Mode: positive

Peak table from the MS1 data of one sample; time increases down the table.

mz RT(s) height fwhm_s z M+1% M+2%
141.986 804 3.7e1 13 - - -
417.232 804 2.6e1 6 - - -
142.989 804 1.5e1 9 - - -
243.888 805 2.9e1 4 - - -
457.234 806 2.0e1 5 - - -
113.967 806 1.9e1 7 - - -
223.990 806 1.9e1 6 - - -
117.958 806 1.1e1 3 - - -
338.276 807 1.8e1 4 - - -
101.067 807 1.6e1 5 - - -
243.884 808 2.7e1 10 - - -
149.022 809 1.1e1 4 - - -
140.998 810 4.1e1 14 - - -
457.242 810 1.7e1 5 - - -
154.966 810 1.3e1 3 - - -
182.964 811 3.1e1 24 - - -
100.011 811 1.8e1 18 - - -
143.960 811 4.9e1 8 - - -
483.274 813 4.6e1 3 - - -
685.126 813 1.2e1 5 - - -
184.988 813 5.4e1 10 - - -
607.186 813 1.3e1 4 - - -
448.256 814 3.8e1 6 - - -
111.119 814 1.1e1 4 - - -
270.094 814 4.7e1 7 - - -
165.991 814 1.4e1 4 - - -
965.529 815 2.7e1 5 - - -
223.984 815 1.9e1 5 - - -
137.965 815 1.5e1 9 - - -
271.593 815 1.3e1 5 - - -
300.981 816 1.1e1 4 - - -
243.888 816 3.1e1 10 - - -
578.192 816 2.0e1 5 - - -
538.188 816 1.3e1 3 - - -
304.972 817 2.9e1 5 - - -
685.125 817 1.6e1 8 - - -
256.909 817 1.2e1 4 - - -
286.908 817 1.1e1 7 - - -
579.189 817 1.0e1 6 - - -
291.610 817 1.4e1 5 - - -
543.185 817 1.2e1 3 - - -
302.979 818 4.7e1 9 - - -
337.278 818 3.7e1 5 - - -
141.985 818 3.6e1 3 - - -
466.269 818 3.5e1 12 - - -
223.991 818 1.6e1 6 - - -
512.214 818 1.1e1 5 - - -
270.097 818 4.4e1 15 2 40 -
540.194 818 3.2e1 8 - - -
542.187 818 1.7e1 12 - - -
340.360 819 3.0e1 4 - - -
142.988 819 1.7e1 4 - - -
337.272 819 3.8e1 11 - - -
965.541 819 3.3e1 5 - - -
241.886 819 2.2e1 9 - - -
291.605 819 1.7e1 6 - - -
111.980 819 1.2e1 5 - - -
541.189 820 4.2e1 8 - - -
466.261 820 3.6e1 9 1 21 -
271.093 820 2.3e1 15 - - -
145.957 820 2.1e1 16 - - -
302.978 821 5.6e1 11 - - -
537.195 821 2.9e1 5 - - -
241.890 821 2.1e1 8 - - -
270.601 821 1.6e1 5 - - -
537.185 821 2.5e1 19 - - -
113.964 821 1.9e1 13 - - -
125.971 821 1.2e1 3 - - -
639.125 822 2.4e1 11 - - -
511.232 822 1.4e1 7 1 38 -
711.193 822 1.4e1 4 - - -
101.072 822 1.7e1 16 - - -
284.904 822 1.4e1 6 - - -
186.981 823 3.4e1 12 - - -
290.607 823 2.8e1 11 - - -
256.913 823 1.2e1 3 - - -
1021.450 823 1.1e1 6 - - -
300.974 823 1.1e1 5 - - -
115.967 824 3.6e1 10 - - -
340.355 824 3.2e1 6 - - -
987.507 824 1.3e1 6 - - -
484.265 825 1.5e1 3 - - -
141.958 825 2.9e1 8 - - -
243.883 826 3.2e1 9 - - -
158.964 826 2.2e1 11 - - -
538.183 826 1.3e1 3 - - -
141.979 827 4.2e1 6 - - -
336.319 827 1.6e1 3 - - -
245.879 827 2.3e1 4 - - -
144.989 827 1.2e1 4 - - -
580.205 827 1.1e1 7 - - -
417.239 828 2.1e1 19 - - -
156.992 829 1.5e1 33 - - -
101.010 829 1.2e1 4 - - -
115.966 829 3.2e1 49 - - -
114.014 830 1.2e1 10 - - -
340.362 831 2.7e1 7 - - -
506.261 831 2.1e1 3 - - -
113.965 831 2.1e1 10 - - -
223.984 831 1.9e1 7 - - -
113.015 831 3.5e1 27 - - -
101.069 831 2.5e1 10 - - -
145.959 832 2.2e1 11 - - -
182.969 833 3.0e1 14 - - -
113.962 833 1.4e1 5 - - -
263.242 833 1.1e1 4 - - -
245.883 834 2.2e1 3 - - -
140.999 834 4.2e1 6 - - -
165.991 834 2.4e1 12 - - -
399.314 834 1.2e1 4 - - -
385.297 834 1.1e1 7 - - -
158.965 836 1.8e1 6 - - -
100.011 836 1.7e1 13 - - -
443.329 837 1.1e1 7 - - -
142.987 838 1.9e1 8 - - -
245.879 839 2.1e1 5 - - -
590.567 839 1.0e1 4 - - -
141.986 840 4.0e1 4 - - -
158.960 840 1.8e1 6 - - -
243.886 842 4.7e1 15 - - -
291.899 842 1.0e1 4 - - -
241.888 842 2.4e1 7 - - -
245.882 843 2.4e1 4 - - -
110.018 843 2.0e1 36 - - -
117.963 843 1.3e1 29 - - -
138.977 843 1.0e1 8 - - -
301.146 845 1.1e1 6 - - -
145.955 845 3.0e1 15 - - -
417.240 846 1.4e1 3 - - -
140.995 846 4.2e1 32 - - -
284.915 846 2.5e1 6 - - -
256.913 846 1.8e1 5 - - -
100.957 847 1.1e1 2 - - -
337.274 847 3.3e1 6 - - -
443.337 847 1.9e1 8 - - -
156.989 848 1.2e1 9 - - -
594.596 848 1.1e1 4 - - -
355.279 848 2.4e1 5 - - -
100.013 848 2.1e1 4 - - -
182.966 849 3.3e1 11 - - -
352.325 849 1.3e1 6 - - -
399.303 850 2.0e1 6 - - -
241.885 850 1.9e1 13 - - -
111.978 850 1.2e1 6 - - -
335.151 851 5.6e1 6 - - -
144.984 851 1.2e1 10 - - -
337.152 851 2.0e1 7 - - -
141.984 852 3.9e1 6 - - -
114.014 852 1.1e1 7 - - -
142.992 853 2.2e1 6 - - -
286.912 853 1.1e1 4 - - -
355.292 853 1.3e1 4 - - -
125.967 853 1.3e1 10 - - -
497.311 854 4.9e1 7 - - -
158.965 855 1.7e1 8 - - -
335.265 855 3.8e1 4 - - -
182.968 855 3.0e1 5 - - -
223.990 855 2.5e1 7 - - -
165.991 855 2.2e1 12 - - -
186.980 857 3.6e1 5 - - -
385.193 857 2.8e1 4 - - -
693.460 857 1.9e1 6 - - -
355.281 857 1.5e1 4 - - -
383.258 858 2.3e1 3 - - -
101.072 858 2.2e1 22 - - -
263.236 858 2.0e1 5 - - -
433.244 858 1.6e1 6 - - -
245.884 859 2.7e1 13 - - -
114.018 859 1.2e1 6 - - -
672.422 859 3.9e1 3 - - -
384.688 859 1.8e1 3 - - -
317.212 859 1.6e1 4 - - -
596.604 859 1.2e1 2 - - -
299.198 859 1.0e1 3 - - -
581.400 860 2.6e1 4 - - -
113.966 860 1.6e1 12 - - -
140.997 860 4.6e1 6 - - -
383.265 860 2.3e1 4 - - -
597.408 860 1.6e1 4 - - -
101.507 860 1.6e1 6 - - -
138.978 861 1.3e1 6 - - -
609.610 861 1.1e1 4 - - -
144.981 862 1.6e1 6 - - -
592.577 862 1.4e1 6 - - -
101.068 862 1.7e1 3 - - -
552.547 862 1.1e1 8 - - -
927.229 862 1.1e1 3 - - -
581.575 863 1.0e1 5 - - -
142.988 863 2.3e1 5 - - -
510.478 863 1.2e1 3 - - -
478.442 864 1.3e1 6 - - -
100.011 864 2.3e1 10 - - -
568.583 864 1.1e1 3 - - -
596.609 864 1.0e1 3 - - -
245.880 865 2.5e1 8 - - -
158.960 865 1.3e1 3 - - -
492.457 865 1.1e1 6 - - -
284.911 865 2.6e1 6 - - -
422.387 865 1.8e1 5 - - -
110.020 865 1.2e1 3 - - -
